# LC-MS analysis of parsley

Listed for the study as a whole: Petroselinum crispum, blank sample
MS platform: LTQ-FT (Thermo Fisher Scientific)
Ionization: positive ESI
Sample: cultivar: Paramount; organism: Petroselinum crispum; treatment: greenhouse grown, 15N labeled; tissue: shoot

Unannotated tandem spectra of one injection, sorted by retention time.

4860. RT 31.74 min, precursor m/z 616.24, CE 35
strong (>30%): 386.96 404.96 580.74
medium (5-30%): 369.19 424.70 454.22 562.64 580.13 598.23
weak (<5%): 406.84 551.71 581.41 599.26

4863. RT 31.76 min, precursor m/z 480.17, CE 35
strong (>30%): 300.96 444.15 444.88 461.95
medium (5-30%): 261.05 281.07 282.00 283.17 319.27 348.91 399.36 427.16 448.70 462.65

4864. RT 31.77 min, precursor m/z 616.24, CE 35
strong (>30%): 387.10 404.79 580.68
medium (5-30%): 369.13 424.70 486.19 598.15
weak (<5%): 386.47 407.02 570.26 579.42 599.03

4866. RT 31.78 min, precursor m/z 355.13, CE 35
strong (>30%): 337.17
medium (5-30%): 177.06 309.08 313.09 326.40 327.49
weak (<5%): 223.14 263.24 307.00 311.02 319.11 330.92 331.74 346.27

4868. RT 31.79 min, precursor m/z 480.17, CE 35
strong (>30%): 444.47 462.05
medium (5-30%): 231.07 247.05 269.14 281.12 318.37 319.19 348.06 349.35 421.35 427.01 445.25 463.10

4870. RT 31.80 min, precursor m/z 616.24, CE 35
strong (>30%): 386.74 404.79 580.22 580.98
medium (5-30%): 368.99 424.85 598.17
weak (<5%): 273.22 302.47 303.11 529.25 544.72 572.52 599.01

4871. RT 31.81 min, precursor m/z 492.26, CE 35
strong (>30%): 313.14
medium (5-30%): 474.25 475.10

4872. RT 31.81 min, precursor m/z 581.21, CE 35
strong (>30%): 337.05 537.37 562.46 563.23
medium (5-30%): 297.48 344.81 387.01 395.16 405.04 441.23 449.11 461.58 499.29 564.17

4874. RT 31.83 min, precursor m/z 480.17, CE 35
strong (>30%): 444.56 445.19 462.24
medium (5-30%): 205.01 233.15 239.19 282.43 348.75 400.50 409.05 427.01 436.19 452.70 471.40

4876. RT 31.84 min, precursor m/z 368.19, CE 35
strong (>30%): 230.99 248.90 314.96 350.26
medium (5-30%): 126.98 188.78 210.86 218.96 276.98 324.19 326.83 332.75 349.40 350.91

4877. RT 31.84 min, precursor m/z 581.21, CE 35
strong (>30%): 337.24 405.32 499.31 562.82 563.50
medium (5-30%): 232.91 361.08 384.46 447.19 449.12 453.20 463.37 482.97 537.11

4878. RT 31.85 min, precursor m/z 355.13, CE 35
strong (>30%): 337.11
medium (5-30%): 146.99 177.06 309.09 313.34 319.14 326.33
weak (<5%): 193.25 223.07 267.16 279.08 295.14 311.07 327.32

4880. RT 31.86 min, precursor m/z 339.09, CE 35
strong (>30%): 320.30 321.15
medium (5-30%): 159.23 162.94 176.93 217.25 279.14 293.11 295.12 303.24 307.19 311.15 339.32
weak (<5%): 275.30

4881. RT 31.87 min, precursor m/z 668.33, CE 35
strong (>30%): 327.14
weak (<5%): 489.00

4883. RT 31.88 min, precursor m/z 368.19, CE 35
strong (>30%): 248.76 315.02 350.35
medium (5-30%): 188.77 220.07 231.09 276.93 305.10 314.07 324.27 332.44 333.19 351.00 359.29

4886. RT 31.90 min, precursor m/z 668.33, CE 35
strong (>30%): 327.16

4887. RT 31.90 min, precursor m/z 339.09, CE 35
strong (>30%): 320.19 321.17
medium (5-30%): 159.01 162.91 176.98 189.10 285.14 293.11 295.18 302.61 303.21 307.15 311.28 329.79

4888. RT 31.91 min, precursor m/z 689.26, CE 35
strong (>30%): 527.38
medium (5-30%): 403.77 505.11 507.22 528.51 557.29 558.48 598.56 629.67 671.22
weak (<5%): 392.18 457.59 566.99 622.00

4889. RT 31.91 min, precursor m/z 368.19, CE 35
strong (>30%): 230.99 248.96 315.13 350.16
medium (5-30%): 188.89 203.06 211.00 276.73 304.92 320.03 324.18 332.87 340.32 351.01

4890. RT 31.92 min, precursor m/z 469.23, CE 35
strong (>30%): 307.15 451.17
medium (5-30%): 156.83 235.05 253.18 288.93 319.07 321.00 336.96 395.16 405.15 415.05 425.31 433.22

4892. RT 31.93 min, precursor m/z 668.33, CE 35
strong (>30%): 327.27

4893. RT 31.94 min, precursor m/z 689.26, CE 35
strong (>30%): 527.26 671.18
medium (5-30%): 394.98 476.47 506.78 509.26 519.27 528.35 549.87 630.47
weak (<5%): 329.28 465.05 472.84 615.11

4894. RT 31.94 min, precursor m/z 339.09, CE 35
strong (>30%): 321.04
medium (5-30%): 159.08 162.93 176.98 279.27 293.06 295.09 302.73 303.45 307.03 311.21 320.17
weak (<5%): 324.08 330.50

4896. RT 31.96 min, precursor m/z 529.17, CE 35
strong (>30%): 349.10 367.01 511.11
medium (5-30%): 331.12 493.17
weak (<5%): 313.12 397.24 467.30 471.38 496.57

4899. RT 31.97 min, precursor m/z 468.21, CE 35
strong (>30%): 289.13 307.16 451.30
medium (5-30%): 221.16 253.08 271.16 305.17 311.30 323.08 337.29 380.50 397.84 433.19 445.30

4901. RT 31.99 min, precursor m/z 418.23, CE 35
strong (>30%): 239.11
medium (5-30%): 400.13 400.84

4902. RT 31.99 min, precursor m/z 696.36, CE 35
strong (>30%): 327.21

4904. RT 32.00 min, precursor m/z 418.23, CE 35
strong (>30%): 239.18
medium (5-30%): 400.26 401.00

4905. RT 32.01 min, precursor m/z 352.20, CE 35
strong (>30%): 264.07 334.19
medium (5-30%): 114.98 145.12 172.62 190.17 245.95 283.16 286.18 288.10 289.09 306.75 328.37 343.18

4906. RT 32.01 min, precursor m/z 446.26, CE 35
strong (>30%): 239.08
weak (<5%): 165.02

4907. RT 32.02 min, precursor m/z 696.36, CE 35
strong (>30%): 327.24

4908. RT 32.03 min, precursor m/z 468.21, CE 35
strong (>30%): 289.14 451.25
medium (5-30%): 149.14 221.21 253.16 271.21 287.07 305.37 307.02 323.14 329.17 422.76 433.14 459.99

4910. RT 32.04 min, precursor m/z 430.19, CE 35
strong (>30%): 320.71 339.05
medium (5-30%): 162.94 223.07 338.28 349.15 383.90 411.45 412.28 421.29
weak (<5%): 236.85 268.24 302.92 413.04

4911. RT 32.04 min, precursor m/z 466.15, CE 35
strong (>30%): 305.28
medium (5-30%): 258.83 295.08 347.18
weak (<5%): 155.04 241.15 250.16 286.73 304.38 334.12 413.03 448.27

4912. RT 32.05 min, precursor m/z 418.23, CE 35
strong (>30%): 239.13
medium (5-30%): 400.18 400.92

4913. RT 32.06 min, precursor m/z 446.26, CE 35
strong (>30%): 239.15
weak (<5%): 165.06 428.12

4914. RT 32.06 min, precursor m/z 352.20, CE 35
strong (>30%): 137.07 144.89 168.92 222.07 225.88 297.03 306.54 308.12 316.10 334.37
medium (5-30%): 101.08 189.93 261.12 336.87

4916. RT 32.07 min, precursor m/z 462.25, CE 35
strong (>30%): 283.22
medium (5-30%): 444.82

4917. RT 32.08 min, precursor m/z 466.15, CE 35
strong (>30%): 305.15
medium (5-30%): 295.24
weak (<5%): 154.89 258.60 294.62 334.16 448.28

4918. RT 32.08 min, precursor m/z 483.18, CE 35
strong (>30%): 321.23 465.22
medium (5-30%): 233.15 283.44 319.18 345.17 373.93 391.45 401.28 419.41 437.01 439.39 447.08 464.35

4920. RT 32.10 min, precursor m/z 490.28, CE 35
strong (>30%): 283.13

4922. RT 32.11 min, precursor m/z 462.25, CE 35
strong (>30%): 283.14
weak (<5%): 444.99

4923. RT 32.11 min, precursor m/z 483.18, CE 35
strong (>30%): 321.09 465.22
medium (5-30%): 303.19 319.21 320.02 351.15 352.83 402.02 419.27 422.18 437.58 439.18 447.00 464.29

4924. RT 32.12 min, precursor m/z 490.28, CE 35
strong (>30%): 283.15

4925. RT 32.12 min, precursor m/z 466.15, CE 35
strong (>30%): 305.22

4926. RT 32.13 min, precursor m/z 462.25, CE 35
strong (>30%): 283.17 284.20
medium (5-30%): 329.19 445.06 445.89

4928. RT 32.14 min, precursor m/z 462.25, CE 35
strong (>30%): 283.13
weak (<5%): 444.93

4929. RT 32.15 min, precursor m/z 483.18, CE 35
strong (>30%): 321.20 465.22
medium (5-30%): 303.33 353.18 447.20 464.23
weak (<5%): 320.20 362.31 411.29 411.97 422.25 430.24 473.22 474.38

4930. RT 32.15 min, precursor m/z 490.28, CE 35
strong (>30%): 283.18

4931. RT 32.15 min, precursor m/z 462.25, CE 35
strong (>30%): 283.12 284.16
medium (5-30%): 329.14 445.88
weak (<5%): 445.11

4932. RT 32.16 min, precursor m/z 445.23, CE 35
strong (>30%): 283.16 427.17
medium (5-30%): 152.92 245.19 259.11 305.06 329.23 347.07 365.06 371.18 387.21 401.20 413.22 436.24

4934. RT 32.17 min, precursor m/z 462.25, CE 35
strong (>30%): 283.17 284.11
medium (5-30%): 329.15 445.40
weak (<5%): 446.05

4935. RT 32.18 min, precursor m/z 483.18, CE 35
strong (>30%): 321.27 322.23 466.27
medium (5-30%): 430.26 465.12 467.32 468.14 475.32
weak (<5%): 319.13 364.22 409.94 420.33 447.97 470.29

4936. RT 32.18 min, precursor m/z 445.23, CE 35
strong (>30%): 283.12 427.19
medium (5-30%): 205.16 258.92 341.07 399.34 401.43
weak (<5%): 228.94 232.29 245.00 305.08 317.34 335.22 364.95

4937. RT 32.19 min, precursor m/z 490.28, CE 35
strong (>30%): 283.12 284.14
weak (<5%): 177.00 305.14

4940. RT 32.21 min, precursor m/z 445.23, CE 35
strong (>30%): 283.18 427.18
medium (5-30%): 227.09 245.11 399.20
weak (<5%): 134.11 261.03 335.19 345.53 409.13

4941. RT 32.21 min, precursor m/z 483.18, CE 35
strong (>30%): 321.35 322.23
medium (5-30%): 299.48 323.12 402.98 418.31 466.19 475.36 476.03
weak (<5%): 308.20 354.22 380.53 386.31

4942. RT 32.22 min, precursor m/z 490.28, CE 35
strong (>30%): 283.18 284.12
weak (<5%): 305.15

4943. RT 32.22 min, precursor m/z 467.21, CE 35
strong (>30%): 305.16
medium (5-30%): 306.28

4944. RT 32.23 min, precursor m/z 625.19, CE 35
strong (>30%): 301.03 463.07
medium (5-30%): 211.06
weak (<5%): 283.07 607.34
